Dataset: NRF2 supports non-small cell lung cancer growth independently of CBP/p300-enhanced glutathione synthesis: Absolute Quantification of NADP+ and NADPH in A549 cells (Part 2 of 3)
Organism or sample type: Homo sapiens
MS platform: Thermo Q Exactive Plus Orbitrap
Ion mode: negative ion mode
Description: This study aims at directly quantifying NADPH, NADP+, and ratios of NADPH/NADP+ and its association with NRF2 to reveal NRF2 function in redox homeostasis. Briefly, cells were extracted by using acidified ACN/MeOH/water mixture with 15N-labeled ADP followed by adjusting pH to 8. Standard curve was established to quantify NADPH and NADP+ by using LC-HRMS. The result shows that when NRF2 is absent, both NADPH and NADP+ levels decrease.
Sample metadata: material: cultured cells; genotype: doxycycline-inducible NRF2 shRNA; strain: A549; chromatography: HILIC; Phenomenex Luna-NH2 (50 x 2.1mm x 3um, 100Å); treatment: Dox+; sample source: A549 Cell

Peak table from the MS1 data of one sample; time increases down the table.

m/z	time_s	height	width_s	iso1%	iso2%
524.939	42	3.7e5	19	-	-
208.096	42	3.6e5	4	-	-
246.003	42	3.0e5	4	-	-
404.959	42	3.0e5	5	-	-
81.953	42	2.5e5	6	-	-
164.000	42	2.2e5	10	-	-
538.999	42	1.8e5	9	-	-
467.994	43	8.5e5	4	-	-
273.128	43	5.1e5	3	-	-
271.004	43	4.8e5	5	-	-
281.997	43	4.2e5	7	-	-
438.004	43	3.6e5	4	-	-
389.988	43	3.3e5	5	-	-
356.001	43	2.8e5	4	-	-
410.009	43	2.6e5	6	-	-
355.131	43	1.9e5	2	-	-
328.006	43	1.8e5	8	-	-
383.015	43	1.6e5	5	-	-
176.000	43	2.8e5	7	-	-
125.097	43	2.3e5	6	-	-
255.009	43	1.7e5	3	-	-
63.963	44	1.2e6	7	-	-
224.979	44	5.8e5	16	-	-
126.012	44	3.3e5	8	-	-
276.063	44	3.1e5	5	-	-
265.048	44	2.3e5	4	-	-
408.283	44	2.3e5	6	-	-
431.281	44	1.6e5	6	-	-
292.059	44	1.6e6	5	-	-
497.313	44	1.3e6	6	-	-
485.313	44	1.2e6	5	24	-
449.292	44	9.1e5	6	27	-
433.297	44	7.0e5	6	-	-
419.281	44	6.0e5	5	25	-
523.328	44	6.0e5	7	33	-
468.286	44	5.6e5	5	-	-
494.302	44	3.9e5	6	-	-
525.344	44	3.3e5	7	-	-
555.318	44	2.6e5	6	-	-
311.027	44	2.3e5	7	-	-
495.298	44	2.3e5	7	-	-
156.984	44	2.3e5	8	-	-
483.298	44	2.3e5	5	-	-
551.324	44	2.2e5	5	-	-
425.292	44	2.0e5	5	-	-
479.302	44	1.9e5	5	-	-
365.223	44	1.7e5	4	-	-
493.318	44	1.5e5	3	-	-
206.006	44	1.4e5	6	-	-
582.366	44	1.2e5	3	-	-
118.051	44	1.4e6	7	-	-
295.052	44	1.2e6	8	-	-
108.013	44	1.1e6	7	-	-
435.276	44	7.1e5	6	-	-
539.324	44	6.4e5	7	-	-
527.324	44	6.1e5	7	-	-
229.023	44	5.0e5	4	-	-
467.302	44	4.9e5	7	-	-
134.047	44	4.7e5	8	-	-
214.049	44	4.3e5	7	-	-
471.297	44	2.7e5	5	-	-
454.271	44	2.5e5	5	-	-
635.358	44	2.3e5	7	-	-
554.371	44	1.9e5	5	-	-
406.249	44	1.9e5	6	-	-
519.297	44	1.6e5	6	-	-
279.990	44	1.4e5	20	-	-
555.354	44	1.4e5	3	-	-
158.995	44	3.8e5	24	-	-
153.029	44	2.4e5	6	-	-
567.355	44	1.9e5	7	-	-
557.036	44	1.3e5	2	-	-
285.101	45	1.3e6	6	30	-
191.995	45	1.2e6	6	-	-
207.070	45	1.0e6	6	-	-
128.036	45	5.3e5	4	-	-
553.339	45	4.4e5	6	34	-
174.059	45	3.9e5	6	-	-
119.017	45	3.7e5	5	-	-
498.315	45	3.6e5	5	-	-
475.307	45	3.1e5	6	-	-
272.086	45	2.8e5	3	-	-
364.239	45	2.8e5	5	-	-
510.297	45	2.4e5	6	-	-
64.970	45	2.3e5	6	-	-
211.064	45	2.2e5	5	-	-
599.381	45	2.2e5	6	-	-
317.034	45	2.0e5	7	-	-
253.075	45	1.9e5	6	-	-
576.323	45	1.7e5	5	-	-
537.308	45	1.6e5	6	-	-
277.122	45	1.4e5	5	-	-
376.239	45	1.3e5	2	-	-
186.039	45	6.7e5	5	-	-
299.098	45	5.4e5	3	-	-
141.032	45	4.2e5	5	-	-
537.344	45	3.6e5	7	-	-
278.043	45	3.4e5	4	-	-
207.969	45	3.0e5	4	-	-
286.978	45	2.8e5	5	-	-
447.276	45	2.6e5	6	-	-
496.282	45	2.1e5	5	-	-
343.224	45	2.1e5	4	-	-
540.327	45	1.9e5	6	-	-
142.026	45	1.8e5	8	-	-
434.299	45	1.8e5	4	-	-
528.326	45	1.6e5	6	-	-
481.282	45	1.5e5	5	-	-
280.985	45	1.4e5	15	-	-
164.039	45	1.3e5	5	-	-
83.025	45	1.0e6	8	-	-
236.065	45	9.6e5	5	-	-
193.054	45	9.1e5	6	-	-
176.047	45	7.2e5	5	-	-
176.043	45	6.7e5	6	-	-
199.034	45	6.0e5	5	-	-
509.313	45	4.7e5	6	-	-
177.040	45	3.9e5	6	-	-
463.308	45	3.7e5	6	-	-
541.340	45	3.0e5	6	-	-
567.319	45	2.8e5	6	-	-
463.272	45	2.3e5	6	-	-
115.040	45	2.1e5	12	-	-
217.101	45	2.0e5	5	-	-
432.265	45	2.0e5	6	-	-
481.318	45	1.8e5	6	-	-
301.059	45	1.7e5	2	-	-
214.145	45	1.6e5	4	-	-
529.370	45	1.4e5	2	-	-
505.318	45	1.4e5	5	-	-
465.286	45	1.3e5	2	-	-
137.025	45	1.3e5	9	-	-
257.070	46	5.6e5	7	-	-
513.308	46	4.8e5	6	-	-
190.055	46	2.9e5	4	-	-
235.031	46	2.6e5	10	-	-
222.050	46	2.5e5	5	-	-
93.046	46	2.5e5	6	-	-
321.131	46	2.3e5	2	-	-
322.113	46	2.0e5	2	-	-
257.047	46	1.9e5	5	-	-
683.268	46	1.8e5	5	-	-
289.036	46	1.7e5	7	-	-
301.011	46	1.6e5	6	-	-
399.038	46	1.5e5	5	-	-
336.079	46	1.5e5	4	-	-
450.981	46	1.3e5	7	-	-
447.035	46	1.2e5	2	-	-
180.034	46	9.5e4	5	-	-
525.308	46	4.7e5	5	-	-
125.007	46	4.7e5	7	-	-
307.115	46	3.4e5	4	-	-
453.287	46	2.7e5	6	-	-
318.069	46	2.0e5	5	-	-
541.303	46	1.1e5	6	-	-
523.293	46	1.1e5	6	-	-
319.246	46	1.1e5	5	-	-
145.098	46	5.4e5	6	-	-
113.036	46	5.2e5	10	-	-
155.066	46	4.6e5	8	-	-
461.292	46	3.8e5	7	-	-
218.999	46	3.4e5	27	-	-
491.302	46	3.3e5	7	-	-
141.001	46	3.2e5	9	-	-
569.334	46	3.0e5	6	-	-
357.134	46	3.0e5	4	-	-
127.006	46	2.1e5	2	-	-
227.101	46	2.0e5	4	-	-
270.101	46	2.0e5	7	-	-
258.047	46	2.0e5	3	-	-
259.112	46	1.7e5	5	-	-
387.251	46	1.6e5	5	-	-
480.287	46	1.6e5	7	-	-
436.279	46	1.4e5	2	-	-
361.257	46	1.3e5	6	-	-
320.164	46	1.3e5	2	-	-
581.334	46	1.3e5	6	-	-
229.044	46	1.1e5	3	-	-
213.055	46	1.1e5	6	-	-
104.036	47	5.5e5	8	-	-
477.287	47	3.5e5	6	-	-
132.050	47	2.6e5	10	-	-
489.287	47	1.6e5	4	-	-
265.075	47	1.1e5	2	-	-
297.103	47	2.6e5	8	-	-
223.031	47	4.6e5	3	-	-
114.020	47	3.6e5	9	-	-
305.082	47	3.4e5	9	-	-
305.037	47	1.6e5	9	-	-
584.952	47	1.6e5	12	-	-
650.982	47	1.1e5	7	-	-
606.999	47	1.1e5	8	-	-
333.262	47	8.6e4	2	-	-
61.988	48	9.7e5	4	-	-
127.006	48	1.9e5	4	-	-
126.997	48	1.7e5	3	-	-
272.089	48	1.3e5	2	-	-
583.349	48	1.2e5	5	-	-
434.948	48	1.1e5	2	-	-
420.973	48	1.6e5	9	-	-
